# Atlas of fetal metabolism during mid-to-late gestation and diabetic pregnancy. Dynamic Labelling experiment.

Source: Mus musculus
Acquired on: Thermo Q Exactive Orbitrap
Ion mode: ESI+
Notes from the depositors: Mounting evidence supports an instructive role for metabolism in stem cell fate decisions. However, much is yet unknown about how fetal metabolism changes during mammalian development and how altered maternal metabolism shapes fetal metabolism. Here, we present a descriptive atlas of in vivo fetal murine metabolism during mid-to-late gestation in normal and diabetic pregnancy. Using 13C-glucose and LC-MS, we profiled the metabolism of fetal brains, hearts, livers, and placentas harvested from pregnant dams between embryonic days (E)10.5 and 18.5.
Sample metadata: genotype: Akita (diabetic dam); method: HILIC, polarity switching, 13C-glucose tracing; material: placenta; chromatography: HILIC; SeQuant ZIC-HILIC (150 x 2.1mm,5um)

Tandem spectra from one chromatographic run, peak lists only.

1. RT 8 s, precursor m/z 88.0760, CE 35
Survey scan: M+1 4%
TALL:
88.0760
MEDIUM:
70.0657
SHORT:
57.0650

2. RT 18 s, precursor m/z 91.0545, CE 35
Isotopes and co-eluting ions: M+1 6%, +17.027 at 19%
TALL:
91.0545
SHORT:
65.0391

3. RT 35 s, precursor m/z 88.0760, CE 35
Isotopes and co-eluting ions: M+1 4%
TALL:
88.0760
MEDIUM:
70.0657
SHORT:
59.8894

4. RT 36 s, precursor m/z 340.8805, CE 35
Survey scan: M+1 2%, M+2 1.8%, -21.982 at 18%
TALL:
128.9534
SHORT:
91.2362 / 330.4885 / 238.4420 / 230.5521 / 335.4530 / 89.4790 / 107.5760 / 281.0274 / 170.3989

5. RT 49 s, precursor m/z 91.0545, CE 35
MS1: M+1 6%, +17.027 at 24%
TALL:
91.0545
SHORT:
65.0391 / 87.3946 / 66.6218 / 56.8436 / 53.0951 / 54.5782 / 57.0333

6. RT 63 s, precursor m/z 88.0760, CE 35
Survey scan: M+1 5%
TALL:
88.0760
MEDIUM:
70.0657
SHORT:
82.5706 / 55.3511

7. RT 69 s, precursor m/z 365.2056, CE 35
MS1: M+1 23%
TALL:
193.1333
SHORT:
91.2369 / 103.0389 / 253.7503 / 216.5783 / 255.3829 / 71.2998 / 70.2649 / 81.7112

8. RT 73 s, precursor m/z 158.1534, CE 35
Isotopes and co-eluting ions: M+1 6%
TALL:
158.1535
MEDIUM:
112.0755

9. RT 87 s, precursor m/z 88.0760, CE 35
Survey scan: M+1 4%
TALL:
88.0760
MEDIUM:
70.0657

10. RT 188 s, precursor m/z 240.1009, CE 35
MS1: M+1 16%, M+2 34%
TALL:
240.1014
SHORT:
194.1365

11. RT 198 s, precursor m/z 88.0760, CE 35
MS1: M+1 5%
TALL:
72.0813
SHORT:
70.0655 / 83.4676 / 78.0437

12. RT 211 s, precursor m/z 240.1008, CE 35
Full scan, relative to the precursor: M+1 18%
TALL:
240.1016
SHORT:
194.1364 / 148.8793 / 167.2051 / 85.0211

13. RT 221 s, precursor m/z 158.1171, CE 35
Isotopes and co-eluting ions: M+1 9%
TALL:
158.1173
SHORT:
158.1529

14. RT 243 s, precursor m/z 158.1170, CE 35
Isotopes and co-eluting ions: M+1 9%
TALL:
158.1173
SHORT:
158.0907

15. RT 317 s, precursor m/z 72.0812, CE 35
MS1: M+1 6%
TALL:
72.0813
MEDIUM:
57.0580
SHORT:
56.0502

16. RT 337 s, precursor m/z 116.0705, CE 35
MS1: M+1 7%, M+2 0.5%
TALL:
70.0657
MEDIUM:
116.0706

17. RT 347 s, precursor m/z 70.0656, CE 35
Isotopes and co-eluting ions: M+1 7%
TALL:
70.0656
SHORT:
68.0501

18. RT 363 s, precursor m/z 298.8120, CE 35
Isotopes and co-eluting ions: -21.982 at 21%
TALL:
176.8750
MEDIUM:
160.9011
SHORT:
230.2355

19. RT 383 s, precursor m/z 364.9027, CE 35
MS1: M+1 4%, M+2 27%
TALL:
201.9333
SHORT:
193.1329

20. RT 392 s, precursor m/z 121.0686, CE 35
TALL:
80.0501 / 81.0702 / 96.8699 / 79.9253

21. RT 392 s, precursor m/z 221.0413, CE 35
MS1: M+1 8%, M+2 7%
TALL:
92.7173 / 165.0579 / 53.8761 / 62.4860 / 65.0798 / 58.7659 / 58.9484

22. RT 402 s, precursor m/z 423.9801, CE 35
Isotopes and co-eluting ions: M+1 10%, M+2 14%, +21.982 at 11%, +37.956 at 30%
TALL:
156.8850

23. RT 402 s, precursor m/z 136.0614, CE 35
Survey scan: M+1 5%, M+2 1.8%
TALL:
136.0614
SHORT:
119.0351

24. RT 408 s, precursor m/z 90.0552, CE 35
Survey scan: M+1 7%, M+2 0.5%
TALL:
72.0812 / 90.0553
SHORT:
70.0657 / 51.0081

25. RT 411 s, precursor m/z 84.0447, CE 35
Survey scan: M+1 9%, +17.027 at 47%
TALL:
84.0448
SHORT:
56.0501

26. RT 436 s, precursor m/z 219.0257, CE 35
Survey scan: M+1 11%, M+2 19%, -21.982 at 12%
TALL:
119.2050 / 74.2529

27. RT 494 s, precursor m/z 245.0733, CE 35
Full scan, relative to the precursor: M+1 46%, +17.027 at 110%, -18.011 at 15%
TALL:
245.0748
MEDIUM:
125.1073 / 82.9192 / 80.1091

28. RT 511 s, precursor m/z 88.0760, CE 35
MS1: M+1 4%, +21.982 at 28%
TALL:
72.0813
SHORT:
50.2275 / 71.2559

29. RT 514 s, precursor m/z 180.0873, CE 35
TALL:
180.0883 / 91.2366
MEDIUM:
102.5652 / 57.8504 / 104.1260 / 56.7255 / 101.9598 / 96.3805

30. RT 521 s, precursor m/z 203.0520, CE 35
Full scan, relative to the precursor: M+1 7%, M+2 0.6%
TALL:
203.0519
MEDIUM:
91.2352 / 172.5488 / 157.5586
SHORT:
195.9151 / 53.8350 / 51.3785 / 59.3250

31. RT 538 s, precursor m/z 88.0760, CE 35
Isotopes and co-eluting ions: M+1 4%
TALL:
72.0812
SHORT:
67.8304 / 58.2561 / 52.0642 / 59.5149 / 52.8029

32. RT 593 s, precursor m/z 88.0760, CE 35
TALL:
72.0813
SHORT:
70.0656 / 70.9969 / 53.9087

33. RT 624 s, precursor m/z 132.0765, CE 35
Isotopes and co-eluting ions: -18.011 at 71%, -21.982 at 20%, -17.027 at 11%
TALL:
90.0552 / 132.0760
MEDIUM:
86.0969
SHORT:
86.0606

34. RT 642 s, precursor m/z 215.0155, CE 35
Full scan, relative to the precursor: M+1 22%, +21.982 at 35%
TALL:
215.0166
MEDIUM:
127.0469 / 100.7867 / 59.2258

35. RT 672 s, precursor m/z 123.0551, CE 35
TALL:
123.0552
MEDIUM:
81.0702

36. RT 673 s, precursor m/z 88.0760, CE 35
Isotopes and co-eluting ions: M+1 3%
TALL:
88.0760
MEDIUM:
70.0657

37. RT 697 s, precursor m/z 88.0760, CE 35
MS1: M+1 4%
TALL:
88.0760
MEDIUM:
70.0657

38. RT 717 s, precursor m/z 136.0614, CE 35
TALL:
136.0614
SHORT:
95.0197 / 100.9689

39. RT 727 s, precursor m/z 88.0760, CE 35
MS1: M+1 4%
TALL:
88.0760
MEDIUM:
70.0657
SHORT:
71.0282

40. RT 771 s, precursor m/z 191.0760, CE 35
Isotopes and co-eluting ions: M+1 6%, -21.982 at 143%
TALL:
191.0763
SHORT:
84.0811 / 130.0863 / 163.0582 / 81.0089

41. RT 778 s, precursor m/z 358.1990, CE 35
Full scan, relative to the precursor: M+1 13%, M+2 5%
TALL:
212.0947
SHORT:
90.0915 / 168.0688

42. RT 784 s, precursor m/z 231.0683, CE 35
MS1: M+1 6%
TALL:
62.9823 / 191.0766
SHORT:
231.0692 / 104.0864 / 76.8777

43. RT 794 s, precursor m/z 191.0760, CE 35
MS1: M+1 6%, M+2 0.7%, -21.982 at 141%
TALL:
191.0763
SHORT:
84.0811 / 130.0857 / 163.0582 / 66.0039

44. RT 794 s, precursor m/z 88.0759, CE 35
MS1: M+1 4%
TALL:
88.0760
MEDIUM:
70.0657
SHORT:
50.0093

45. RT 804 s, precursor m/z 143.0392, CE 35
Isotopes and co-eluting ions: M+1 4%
TALL:
120.0235 / 143.0392
SHORT:
97.0080 / 102.0135

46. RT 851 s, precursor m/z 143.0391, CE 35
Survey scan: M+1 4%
TALL:
120.0235 / 143.0392
SHORT:
97.0078 / 102.0132 / 73.0487

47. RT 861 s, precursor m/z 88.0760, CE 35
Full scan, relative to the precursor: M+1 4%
TALL:
88.0760
MEDIUM:
70.0656
SHORT:
72.0758

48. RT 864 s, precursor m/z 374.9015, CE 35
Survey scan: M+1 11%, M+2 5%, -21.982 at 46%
TALL:
272.7198 / 62.8372 / 158.4631 / 99.2322

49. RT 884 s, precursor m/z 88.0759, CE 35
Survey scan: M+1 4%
TALL:
88.0760
MEDIUM:
70.0657
SHORT:
83.9021

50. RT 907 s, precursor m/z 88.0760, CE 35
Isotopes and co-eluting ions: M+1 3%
TALL:
88.0760
MEDIUM:
70.0657

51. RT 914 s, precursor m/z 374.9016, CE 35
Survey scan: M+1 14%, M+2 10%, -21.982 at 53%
TALL:
338.8836 / 91.2345 / 82.5325 / 50.3690 / 129.7962
MEDIUM:
178.6798 / 128.8297 / 178.5554 / 51.1412 / 67.7798

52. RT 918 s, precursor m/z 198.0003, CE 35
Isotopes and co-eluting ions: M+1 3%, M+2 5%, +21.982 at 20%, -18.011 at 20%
TALL:
198.0011 / 174.9848
SHORT:
195.8834 / 63.0398

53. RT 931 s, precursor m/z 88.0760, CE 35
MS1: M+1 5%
TALL:
88.0760
MEDIUM:
70.0657
SHORT:
73.0127

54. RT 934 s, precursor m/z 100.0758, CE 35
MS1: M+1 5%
TALL:
100.0759
SHORT:
83.0857 / 58.0294 / 70.9140

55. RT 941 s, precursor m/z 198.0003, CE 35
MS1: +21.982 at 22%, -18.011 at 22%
TALL:
198.0007 / 174.9848
SHORT:
170.5531 / 60.8535 / 74.2692 / 110.0363 / 81.5106 / 85.5816 / 79.4915 / 59.5178

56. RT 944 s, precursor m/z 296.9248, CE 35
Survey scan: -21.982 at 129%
TALL:
278.9160
MEDIUM:
296.9243 / 175.5128 / 145.4082 / 141.8302 / 236.5987 / 95.6639 / 142.3313 / 79.4989 / 52.1138

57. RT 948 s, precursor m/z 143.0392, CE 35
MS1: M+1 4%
TALL:
120.0235 / 143.0392
MEDIUM:
97.0078
SHORT:
102.0128 / 78.9974

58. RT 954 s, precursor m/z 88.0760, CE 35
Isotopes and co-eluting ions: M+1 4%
TALL:
88.0760
MEDIUM:
70.0657

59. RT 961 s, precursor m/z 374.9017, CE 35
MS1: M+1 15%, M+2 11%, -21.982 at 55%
TALL:
338.8840 / 290.4976 / 196.4471 / 301.8067 / 87.1341 / 93.8187 / 68.3287 / 96.8082 / 91.2380 / 76.4376

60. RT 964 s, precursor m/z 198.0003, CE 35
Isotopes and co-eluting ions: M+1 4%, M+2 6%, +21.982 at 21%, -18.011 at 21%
TALL:
174.9844 / 198.0006
SHORT:
151.0383 / 65.9060
